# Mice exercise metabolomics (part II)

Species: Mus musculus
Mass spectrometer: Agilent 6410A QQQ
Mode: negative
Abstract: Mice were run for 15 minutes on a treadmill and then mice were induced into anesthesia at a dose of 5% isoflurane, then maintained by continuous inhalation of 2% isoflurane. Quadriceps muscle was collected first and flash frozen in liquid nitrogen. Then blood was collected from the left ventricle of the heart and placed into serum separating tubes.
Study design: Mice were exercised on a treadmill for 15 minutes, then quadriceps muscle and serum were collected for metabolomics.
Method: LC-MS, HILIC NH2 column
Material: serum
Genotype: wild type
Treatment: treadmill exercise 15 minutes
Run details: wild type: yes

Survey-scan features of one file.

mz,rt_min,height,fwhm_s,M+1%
837.582,3.00,1.1e3,4,-
876.623,3.00,9.7e2,8,67
200.059,3.00,9.3e2,12,-
209.072,3.00,8.5e2,22,-
797.540,3.02,3.5e3,11,53
501.280,3.02,3.3e3,9,-
715.497,3.02,3.0e3,9,70
799.553,3.02,2.6e3,7,43
862.610,3.02,2.3e3,12,68
395.262,3.02,1.9e3,12,34
223.085,3.02,1.4e3,25,-
111.021,3.02,1.3e3,35,-
467.311,3.02,9.1e2,9,-
886.606,3.04,2.2e3,10,52
801.567,3.04,2.2e3,13,-
494.969,3.04,1.1e3,45,-
200.055,3.04,1.0e3,19,-
351.220,3.04,9.0e2,12,-
444.970,3.04,8.2e2,9,-
321.212,3.05,2.9e3,7,-
665.295,3.05,1.5e3,8,-
465.466,3.05,1.2e3,13,-
213.127,3.05,1.1e3,30,-
498.263,3.05,9.4e2,9,-
388.823,3.05,8.1e2,25,-
217.037,3.07,2.2e3,10,-
767.538,3.07,2.2e3,22,-
759.519,3.07,1.8e3,8,-
341.182,3.07,1.7e3,9,-
479.183,3.07,1.1e3,8,-
510.234,3.07,9.3e2,6,-
437.435,3.07,8.2e2,7,-
834.576,3.09,1.8e3,10,-
281.249,3.09,1.6e3,26,-
835.584,3.09,1.5e3,11,-
451.451,3.09,1.4e3,10,-
809.581,3.09,1.1e3,12,-
831.506,3.09,1.0e3,8,-
425.255,3.09,9.6e2,6,-
368.236,3.09,8.4e2,11,-
381.244,3.10,3.5e3,12,30
906.631,3.10,3.1e3,11,74
307.197,3.10,1.9e3,9,25
906.636,3.12,3.3e3,13,71
733.502,3.12,2.9e3,11,58
337.205,3.12,2.0e3,8,-
230.987,3.12,1.6e3,34,-
759.525,3.12,1.6e3,15,-
735.525,3.12,1.5e3,10,53
423.418,3.12,1.3e3,13,42
409.405,3.12,1.0e3,12,-
241.218,3.12,1.0e3,38,-
803.468,3.12,8.8e2,7,-
450.264,3.12,8.6e2,10,-
367.232,3.14,2.8e3,9,-
807.517,3.14,2.3e3,10,-
327.166,3.14,1.7e3,6,-
806.534,3.15,3.4e3,6,-
743.493,3.15,2.5e3,8,44
878.603,3.15,2.2e3,12,70
395.389,3.15,2.2e3,11,35
537.248,3.15,1.3e3,10,-
904.621,3.15,1.3e3,11,71
437.439,3.15,1.1e3,7,-
199.038,3.15,9.1e2,15,-
165.077,3.17,2.1e3,53,-
163.062,3.17,1.6e3,35,-
380.976,3.17,1.2e3,28,-
323.190,3.17,1.0e3,8,-
707.487,3.17,1.0e3,9,58
368.977,3.17,9.0e2,6,-
811.580,3.17,8.7e2,14,-
279.232,3.17,8.5e2,16,-
444.973,3.19,1.2e3,32,-
693.470,3.20,3.8e3,10,39
353.209,3.20,3.6e3,11,24
821.538,3.20,1.8e3,16,-
850.571,3.20,1.6e3,4,59
178.064,3.20,1.6e3,27,-
229.048,3.20,1.6e3,10,-
397.228,3.20,1.2e3,9,-
177.045,3.20,1.0e3,34,-
778.539,3.20,8.6e2,6,-
193.064,3.22,3.1e3,14,-
309.174,3.22,2.9e3,8,-
349.205,3.22,1.3e3,7,-
209.068,3.22,1.2e3,32,-
817.545,3.22,1.1e3,19,-
794.949,3.22,9.7e2,44,-
134.074,3.24,3.2e3,29,-
583.269,3.24,2.7e3,9,42
793.541,3.24,2.0e3,13,-
383.351,3.24,1.9e3,9,29
238.085,3.24,1.5e3,24,-
136.072,3.24,1.4e3,27,-
431.110,3.24,8.2e2,18,-
279.160,3.25,3.4e3,11,22
842.539,3.25,2.7e3,18,-
794.545,3.25,2.0e3,20,75
269.055,3.25,1.9e3,26,-
